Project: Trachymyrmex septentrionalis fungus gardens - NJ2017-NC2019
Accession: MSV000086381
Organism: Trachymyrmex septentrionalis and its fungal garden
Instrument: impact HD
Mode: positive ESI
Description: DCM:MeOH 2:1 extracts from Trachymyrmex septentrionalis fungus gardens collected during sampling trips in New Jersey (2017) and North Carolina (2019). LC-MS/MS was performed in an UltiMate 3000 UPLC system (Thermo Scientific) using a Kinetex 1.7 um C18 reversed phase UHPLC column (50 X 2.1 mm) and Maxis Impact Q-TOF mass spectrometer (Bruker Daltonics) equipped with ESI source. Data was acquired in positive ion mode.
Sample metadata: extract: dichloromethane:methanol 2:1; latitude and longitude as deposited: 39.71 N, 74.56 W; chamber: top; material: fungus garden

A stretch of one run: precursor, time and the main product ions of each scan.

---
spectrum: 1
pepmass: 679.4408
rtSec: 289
mz: [184.0538,195.0814,196.0885,221.0980,247.0693,251.1113,333.1949,337.2248,349.1896,349.2266,351.2044,352.2102,353.1939,353.2189,363.2042,365.2184,367.1926,677.3726]
y: [16.83,50.15,8.26,7.18,7.35,16.49,6.93,17.71,15.71,8.58,100.00,17.85,5.88,7.21,7.07,8.61,6.86,5.64]

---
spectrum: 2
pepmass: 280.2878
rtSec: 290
mz: [67.0204,79.0227,81.0383,83.0546,93.0399,95.0564,97.0727,107.0595,109.0742,110.0766,112.0856,123.0923,126.1009,154.1385,156.1531,157.1573,170.1692,280.2878]
y: [3.11,2.11,3.46,3.75,1.27,13.24,4.42,0.81,4.79,0.89,6.05,1.31,1.51,0.89,17.07,1.03,1.81,100.00]

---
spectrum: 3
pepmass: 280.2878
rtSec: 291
mz: [67.0207,69.0369,79.0228,81.0384,83.0548,91.0244,93.0406,95.0561,97.0720,109.0731,112.0852,113.0909,137.1086,156.1529,157.1544,170.1696,175.1269,280.2872]
y: [2.82,2.06,1.65,11.62,3.22,1.28,2.04,15.04,2.00,4.17,5.11,1.05,1.02,15.45,1.54,3.65,1.41,100.00]

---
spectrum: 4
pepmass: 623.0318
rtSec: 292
mz: [269.9240,287.9365,289.9302,331.9438,351.9510,373.9566,393.9643,413.9709,415.9662,455.9833,457.9785,475.9903,477.9864,540.0045,541.0085,558.0153,559.0162,623.0319]
y: [4.59,4.64,5.40,11.28,9.02,4.32,18.12,13.07,11.83,17.96,4.58,18.25,33.38,81.53,8.80,29.41,4.43,100.00]

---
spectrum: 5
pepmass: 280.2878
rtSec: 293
mz: [67.0214,69.0369,79.0245,81.0393,83.0548,91.0242,95.0562,97.0722,109.0766,112.0858,121.0762,123.0900,133.0427,149.0013,156.1531,157.1583,170.1657,280.2874]
y: [5.67,3.48,1.86,11.41,9.51,1.96,10.77,2.09,4.24,7.09,2.04,2.28,1.71,2.04,15.95,3.20,3.60,100.00]

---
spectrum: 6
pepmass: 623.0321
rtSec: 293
mz: [125.9664,289.9321,291.9281,331.9445,351.9518,353.9464,373.9583,393.9643,413.9712,415.9665,455.9840,457.9797,475.9889,477.9861,540.0040,541.0074,558.0148,623.0325]
y: [4.18,4.74,4.26,9.21,5.69,4.11,4.01,20.80,12.09,12.25,16.72,4.97,18.59,35.59,83.29,10.84,28.07,100.00]

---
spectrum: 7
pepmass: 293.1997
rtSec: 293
mz: [79.0212,91.0246,93.0409,95.0202,95.0562,105.0411,107.0217,107.0582,109.0401,119.0592,121.0396,145.0804,149.0724,151.0888,164.1000,165.1069,177.1071,293.1991]
y: [3.32,4.67,8.20,5.63,5.39,7.82,3.38,7.07,6.50,4.64,5.93,3.89,3.80,19.49,7.67,3.89,3.78,100.00]

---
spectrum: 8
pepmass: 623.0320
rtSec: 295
mz: [269.9233,287.9355,289.9323,331.9447,351.9525,353.9446,393.9636,413.9714,415.9675,455.9819,457.9788,475.9898,477.9866,478.9840,540.0045,541.0066,558.0154,623.0322]
y: [4.12,4.23,5.62,10.92,7.90,4.37,22.64,12.93,12.43,19.06,6.50,20.94,35.81,3.89,92.72,10.12,30.12,100.00]

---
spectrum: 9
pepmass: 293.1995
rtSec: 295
mz: [81.0384,93.0408,95.0200,95.0556,105.0426,107.0212,107.0577,111.0519,119.0599,121.0754,133.0767,147.0926,151.0890,161.0764,164.0986,165.1074,249.1696,293.1995]
y: [10.68,14.01,9.21,12.41,15.36,14.42,10.41,7.68,7.34,9.28,9.68,9.55,14.36,8.88,8.54,7.54,11.82,100.00]

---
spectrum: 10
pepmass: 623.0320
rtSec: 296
mz: [289.9325,290.9153,329.9471,331.9444,351.9515,353.9468,393.9640,413.9710,415.9657,455.9821,457.9807,475.9905,477.9850,478.9863,540.0043,541.0059,558.0148,623.0320]
y: [5.76,4.21,3.96,11.14,7.98,4.79,23.44,13.39,13.08,21.71,6.00,24.41,37.58,4.34,95.93,10.27,31.24,100.00]

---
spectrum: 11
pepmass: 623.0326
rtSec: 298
mz: [289.9316,290.9157,291.9274,329.9470,331.9431,351.9513,353.9475,393.9637,413.9707,415.9658,455.9824,457.9797,475.9904,477.9854,540.0039,541.0063,558.0156,623.0309]
y: [6.53,5.58,4.24,4.63,11.14,8.01,4.79,20.31,12.70,12.43,18.28,5.12,20.35,32.61,96.10,7.68,28.90,100.00]

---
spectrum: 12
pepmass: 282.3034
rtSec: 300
mz: [69.0364,81.0373,83.0545,91.0238,93.0411,95.0566,97.0723,114.1007,117.0415,135.0528,156.1522,224.1106,282.3029]
y: [8.14,6.29,7.21,4.38,4.69,5.36,5.05,6.70,3.66,4.02,11.19,4.28,100.00]

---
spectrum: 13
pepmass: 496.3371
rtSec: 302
mz: [86.0663,104.0786,124.9738,184.0541,185.0584,281.1235,313.2648,493.3221,494.3120,496.3357]
y: [7.81,22.97,6.38,100.00,5.40,6.38,4.38,4.21,4.15,12.05]

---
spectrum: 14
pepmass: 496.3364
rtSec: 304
mz: [104.0790,105.0815,124.9741,184.0539,281.1237,340.1901,478.3324,493.3258,494.3348,496.3333]
y: [22.02,4.30,7.78,100.00,23.82,4.76,4.09,8.23,7.47,14.97]

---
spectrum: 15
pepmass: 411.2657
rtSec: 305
mz: [95.0551,95.9903,96.9964,112.9930,119.0616,139.0145,149.1108,156.0176,169.0271,183.0445,184.0536,188.0118,211.0771,281.1236,282.1279,295.1389,353.1893,411.2697]
y: [4.71,7.35,6.73,7.30,4.61,6.82,7.59,29.59,46.63,7.11,7.35,7.01,6.87,100.00,12.87,4.85,5.91,6.58]

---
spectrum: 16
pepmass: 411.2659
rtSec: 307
mz: [96.9981,112.9937,156.0175,169.0262,211.0779,255.2179,281.1241,282.1280,312.2805]
y: [4.30,4.30,13.99,15.94,5.14,5.21,100.00,13.64,6.01]

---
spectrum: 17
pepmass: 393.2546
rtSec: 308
mz: [121.0732,145.0774,147.0950,169.0753,184.0534,369.1845,375.2454,391.2339,391.2809,393.2547]
y: [2.70,2.04,1.83,1.83,10.86,1.96,1.96,3.08,2.24,100.00]

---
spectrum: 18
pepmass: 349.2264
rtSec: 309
mz: [195.0800,209.1019,234.0968,249.1304,291.2182,319.2147,347.2077,349.2264]
y: [11.96,1.90,3.08,2.41,2.11,1.87,4.06,100.00]

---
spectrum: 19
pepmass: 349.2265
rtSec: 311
mz: [132.0202,195.0808,209.0959,347.2053,347.2504,349.2256]
y: [1.97,13.20,1.79,2.02,1.95,100.00]

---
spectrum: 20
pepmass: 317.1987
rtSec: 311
mz: [95.0586,107.0578,109.0725,119.0580,133.0754,135.0941,145.0753,147.0941,149.0694,187.1258,201.1472,216.1392,225.1425,253.1786,315.1819,317.1988]
y: [9.23,7.95,7.70,6.18,8.59,11.88,7.46,7.39,6.74,6.58,5.46,10.35,21.59,5.54,7.54,100.00]

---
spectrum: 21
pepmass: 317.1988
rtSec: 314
mz: [81.0393,91.0230,95.0561,97.0736,109.0726,119.0570,133.0760,147.0922,255.1134,271.1092,273.1227,317.1975]
y: [4.67,4.84,6.77,4.33,10.14,5.29,6.84,8.09,4.84,5.52,10.93,100.00]

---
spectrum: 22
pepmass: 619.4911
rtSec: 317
mz: [138.0677,317.1994,318.2014,321.2298,322.2335,393.9632,455.9827,475.9903,477.9847,540.0035,558.0156]
y: [5.40,5.80,7.15,100.00,20.18,4.74,4.21,4.57,8.78,23.44,7.45]

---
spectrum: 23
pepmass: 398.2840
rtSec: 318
mz: [81.0388,83.0537,84.0137,93.0410,95.0558,97.0718,100.0103,101.0192,109.0740,118.0235,119.0589,121.0755,133.0768,147.0949,161.1103,175.1278,245.2115,263.2231]
y: [10.00,9.37,47.92,9.56,17.11,6.60,7.39,15.73,16.28,100.00,6.94,7.95,11.70,13.62,8.89,5.89,12.72,7.49]

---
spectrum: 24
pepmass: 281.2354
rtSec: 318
mz: [79.0224,81.0388,83.0548,91.0247,93.0405,95.0564,97.0725,105.0419,107.0578,109.0740,119.0592,121.0748,123.0926,133.0762,147.0942,149.0008,149.1094,161.1112]
y: [26.49,63.53,49.32,47.63,49.00,100.00,29.22,44.92,56.30,67.72,53.86,43.51,35.18,61.52,48.32,47.36,29.25,39.82]

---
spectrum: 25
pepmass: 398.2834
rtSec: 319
mz: [81.0390,84.0134,93.0405,95.0563,97.0732,100.0112,101.0185,109.0740,118.0236,119.0592,121.0766,123.0916,133.0774,135.0922,147.0931,161.1114,245.2116,263.2234]
y: [12.17,69.09,8.65,21.56,8.32,7.64,18.15,15.81,100.00,11.10,11.07,8.59,8.80,9.66,11.93,12.57,12.87,7.40]

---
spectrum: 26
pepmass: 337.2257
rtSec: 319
mz: [81.0375,93.0430,95.0557,107.0578,135.0915,147.0935,154.1377,168.1165,177.1049,178.1104,198.1296,207.0815,227.0675,278.2360,279.2341,296.2469,297.2499,335.1787]
y: [10.54,12.26,12.60,11.97,5.44,7.04,6.53,5.96,25.54,5.33,5.04,71.29,5.61,35.91,5.50,100.00,20.45,9.34]

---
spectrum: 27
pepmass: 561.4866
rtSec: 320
mz: [95.0570,137.1080,143.0617,159.0957,184.0545,195.0798,233.1020,265.0957,279.2234,307.2527,319.2194,335.2088,391.2379,428.3304,429.3343,545.3502,559.3343,561.4868]
y: [29.95,24.34,22.99,48.42,43.33,33.43,24.60,28.62,23.53,25.14,32.10,44.12,35.58,100.00,60.69,52.69,44.65,87.16]

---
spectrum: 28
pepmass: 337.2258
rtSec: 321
mz: [67.0204,79.0225,81.0384,93.0401,95.0570,107.0579,109.0739,121.0743,142.1330,149.0732,177.1067,207.0817,229.0595,261.2075,278.2350,296.2462,297.2500,335.1809]
y: [5.20,6.40,8.37,8.14,18.47,13.23,8.40,6.60,4.90,5.75,10.59,100.00,7.09,9.74,31.69,98.00,21.30,6.90]

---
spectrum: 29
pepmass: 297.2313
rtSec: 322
mz: [67.0206,79.0226,81.0388,83.0547,93.0403,95.0564,107.0576,109.0737,113.0330,121.0754,135.0927,141.1045,153.1051,169.1383,183.1188,184.1219,251.2228]
y: [4.69,5.90,14.05,5.23,12.72,27.29,9.45,16.10,4.42,9.58,11.39,4.47,19.63,27.22,100.00,9.61,11.85]

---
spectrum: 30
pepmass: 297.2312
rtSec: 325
mz: [67.0206,69.0371,79.0225,81.0387,83.0182,83.0544,93.0406,95.0564,97.0358,107.0578,109.0738,121.0758,135.0924,153.1052,169.1379,183.1182,184.1224,251.2223]
y: [5.62,4.31,5.08,16.77,4.27,7.04,15.27,28.34,5.32,14.25,17.92,11.90,16.19,25.20,23.90,100.00,8.65,13.33]
